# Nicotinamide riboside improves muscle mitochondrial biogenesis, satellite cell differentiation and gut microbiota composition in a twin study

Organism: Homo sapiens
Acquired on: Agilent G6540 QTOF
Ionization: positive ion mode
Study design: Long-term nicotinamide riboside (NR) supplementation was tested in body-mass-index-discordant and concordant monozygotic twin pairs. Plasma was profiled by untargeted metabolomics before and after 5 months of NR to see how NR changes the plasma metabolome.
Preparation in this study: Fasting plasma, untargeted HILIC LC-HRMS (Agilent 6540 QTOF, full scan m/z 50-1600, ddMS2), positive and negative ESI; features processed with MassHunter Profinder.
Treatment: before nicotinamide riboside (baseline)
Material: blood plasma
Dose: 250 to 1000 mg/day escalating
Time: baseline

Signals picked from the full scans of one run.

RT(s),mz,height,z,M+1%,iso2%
26,515.414,1.3e6,1,32,9
26,532.441,1.2e6,1,33,9
26,663.456,1.1e6,1,44,10
26,537.396,5.9e4,1,32,-
26,604.462,5.7e4,1,36,10
26,553.369,2.7e4,1,36,18
26,329.215,2.2e4,1,20,-
26,621.311,1.6e4,-,-,-
26,707.492,1.6e4,1,66,-
26,607.391,1.2e4,-,-,-
26,499.436,1.1e4,-,-,-
26,647.460,7.4e3,-,-,-
26,680.480,5.6e3,-,-,-
26,721.508,4.9e3,-,-,-
26,543.444,3.5e3,1,42,-
26,347.225,3.1e3,-,-,-
26,431.179,5.3e4,1,30,-
26,531.409,4.5e4,-,-,-
26,430.377,3.5e4,-,-,-
26,429.373,2.7e4,-,-,-
26,637.307,1.8e4,-,-,-
26,654.333,1.6e4,-,-,-
26,473.318,1.3e4,-,-,-
26,565.404,1.0e4,-,-,-
26,550.416,9.9e3,-,-,-
26,567.418,7.7e3,-,-,-
26,583.415,6.1e3,-,-,-
27,338.343,8.8e5,1,23,3
27,226.181,1.4e5,1,15,-
27,228.196,1.2e5,1,14,-
27,244.191,5.0e4,1,17,-
27,551.425,4.9e4,1,49,16
27,208.170,2.2e4,-,-,-
27,714.370,1.7e4,1,43,-
27,742.401,1.4e4,1,42,-
27,369.351,1.2e4,-,-,-
27,310.311,1.0e4,1,20,-
27,366.373,9.3e3,-,-,-
27,401.342,7.6e3,-,-,-
27,209.155,7.5e3,1,17,-
27,254.211,7.0e3,-,-,-
27,368.316,7.0e3,-,-,-
27,694.329,6.5e3,-,-,-
27,728.385,5.8e3,-,-,-
27,191.143,5.4e3,-,-,-
27,588.352,4.9e3,-,-,-
27,256.228,4.8e3,-,-,-
27,530.311,4.8e3,-,-,-
27,445.368,4.4e3,-,-,-
27,643.530,4.4e3,-,-,-
27,399.252,4.4e3,-,-,-
27,896.296,3.6e3,-,-,-
27,718.403,3.3e3,-,-,-
27,602.329,2.7e3,-,-,-
27,568.298,2.7e6,1,27,6
27,585.272,5.3e5,1,36,7
27,577.483,1.7e5,1,34,14
27,575.468,1.6e5,1,38,-
27,640.319,1.5e5,1,29,8
27,595.494,8.0e4,1,35,13
27,816.424,7.6e4,1,39,12
27,392.192,7.1e4,1,19,-
27,593.479,6.3e4,1,34,-
27,279.232,5.8e4,1,21,-
27,584.264,5.5e4,-,-,-
27,622.309,4.6e4,1,33,16
27,573.452,3.8e4,1,41,-
27,557.456,3.8e4,1,36,-
27,299.140,3.6e4,1,17,-
27,336.326,3.4e4,1,24,-
27,281.248,3.1e4,1,17,-
27,312.160,3.1e4,1,18,-
27,177.055,3.0e4,1,13,-
27,223.097,2.5e4,1,15,-
27,591.463,2.4e4,-,-,-
27,595.308,1.7e4,-,-,-
27,299.259,1.6e4,1,24,-
27,297.243,1.6e4,1,26,-
27,352.321,1.6e4,-,-,-
27,436.219,1.5e4,-,-,-
27,547.436,1.1e4,1,37,-
27,589.226,1.0e4,-,-,-
27,464.213,1.0e4,-,-,-
27,524.272,9.9e3,1,27,-
27,149.023,9.0e3,-,-,-
27,405.373,8.4e3,-,-,-
27,354.337,8.3e3,-,-,-
27,403.357,8.3e3,-,-,-
27,589.447,8.0e3,-,-,-
27,386.218,7.4e3,-,-,-
27,619.498,7.1e3,1,46,-
27,315.253,6.7e3,-,-,-
27,435.348,6.3e3,-,-,-
27,555.442,6.2e3,-,-,-
27,610.502,6.2e3,1,62,-
27,888.446,6.2e3,-,-,-
27,450.234,6.0e3,-,-,-
27,430.243,5.8e3,-,-,-
27,475.379,5.7e3,-,-,-
27,334.310,5.4e3,-,-,-
27,608.487,5.4e3,-,-,-
27,475.298,5.3e3,1,38,-
27,581.241,5.2e3,1,59,-
27,609.479,4.9e3,-,-,-
27,712.340,4.8e3,-,-,-
27,587.435,4.7e3,1,49,-
27,583.257,4.6e3,-,-,-
27,477.392,4.5e3,-,-,-
27,545.420,4.0e3,-,-,-
27,641.543,3.7e3,-,-,-
27,529.425,3.6e3,-,-,-
27,597.449,3.5e3,-,-,-
27,214.181,3.5e3,-,-,-
27,363.312,3.2e3,-,-,-
27,572.442,3.0e3,-,-,-
27,607.464,2.8e3,-,-,-
27,633.505,2.4e3,-,-,-
28,286.145,3.3e5,1,17,2
28,320.171,8.3e4,1,16,-
28,198.186,7.4e4,1,15,-
28,521.420,2.5e4,1,32,17
28,519.405,1.9e4,1,31,-
28,468.389,1.4e4,1,46,-
28,424.364,1.4e4,1,27,-
28,295.227,1.3e4,1,18,-
28,617.477,1.1e4,1,40,-
28,549.450,1.1e4,1,42,-
28,380.338,9.9e3,1,23,-
28,639.531,8.8e3,-,-,-
28,556.296,7.0e3,-,-,-
28,491.373,6.9e3,-,-,-
28,493.389,6.6e3,-,-,-
28,463.342,6.4e3,1,30,-
28,633.452,6.2e3,1,46,-
28,637.514,6.2e3,-,-,-
28,540.445,5.7e3,-,-,-
28,277.217,5.3e3,-,-,-
28,417.230,5.2e3,-,-,-
28,496.275,5.1e3,-,-,-
28,501.394,4.9e3,-,-,-
28,313.237,4.8e3,-,-,-
28,631.435,4.7e3,-,-,-
28,467.373,4.7e3,-,-,-
28,251.201,4.6e3,-,-,-
28,303.143,4.5e3,-,-,-
28,99.044,4.3e3,-,-,-
28,503.409,3.9e3,-,-,-
28,584.475,3.8e3,-,-,-
28,495.403,3.6e3,-,-,-
28,223.169,3.5e3,-,-,-
28,541.452,3.5e3,-,-,-
28,509.387,3.2e3,-,-,-
28,206.191,3.2e3,-,-,-
28,649.504,3.1e3,-,-,-
28,163.076,2.9e3,-,-,-
28,563.437,2.8e3,-,-,-
28,511.402,2.5e3,-,-,-
29,415.212,1.4e4,-,-,-
29,183.078,1.2e4,-,-,-
29,512.416,1.0e4,1,32,-
29,302.139,8.2e3,-,-,-
29,432.238,8.2e3,-,-,-
29,233.175,8.0e3,-,-,-
29,556.443,7.5e3,-,-,-
29,539.432,6.5e3,-,-,-
29,284.128,6.0e3,-,-,-
29,716.403,5.5e3,-,-,-
29,698.359,5.4e3,-,-,-
29,158.154,5.4e3,-,-,-
29,315.134,5.4e3,-,-,-
29,672.378,5.3e3,-,-,-
29,651.520,5.2e3,-,-,-
29,201.055,5.0e3,-,-,-
29,417.337,4.4e3,-,-,-
29,315.195,4.2e3,-,-,-
29,217.162,4.0e3,-,-,-
29,473.361,3.1e3,-,-,-
29,192.175,2.9e3,-,-,-
29,293.212,2.7e3,-,-,-
29,489.356,2.6e3,-,-,-
29,207.159,2.0e5,1,11,-
29,387.194,6.7e4,1,20,-
29,224.186,3.4e4,-,-,-
29,131.107,2.4e4,-,-,-
29,431.316,2.2e4,1,27,-
29,73.064,1.7e4,-,-,-
29,200.165,1.3e4,-,-,-
29,109.101,7.1e3,-,-,-
29,465.358,6.5e3,1,30,-
29,117.091,4.3e3,-,-,-
29,212.020,4.3e3,-,-,-
29,600.469,4.2e3,-,-,-
29,471.349,3.7e3,-,-,-
29,764.407,2.8e3,-,-,-
30,182.058,1.9e4,-,-,-
30,165.032,1.3e4,-,-,-
30,338.181,9.3e3,1,15,-
30,406.208,4.8e3,-,-,-
30,445.293,3.6e3,-,-,-
30,380.117,2.4e3,-,-,-
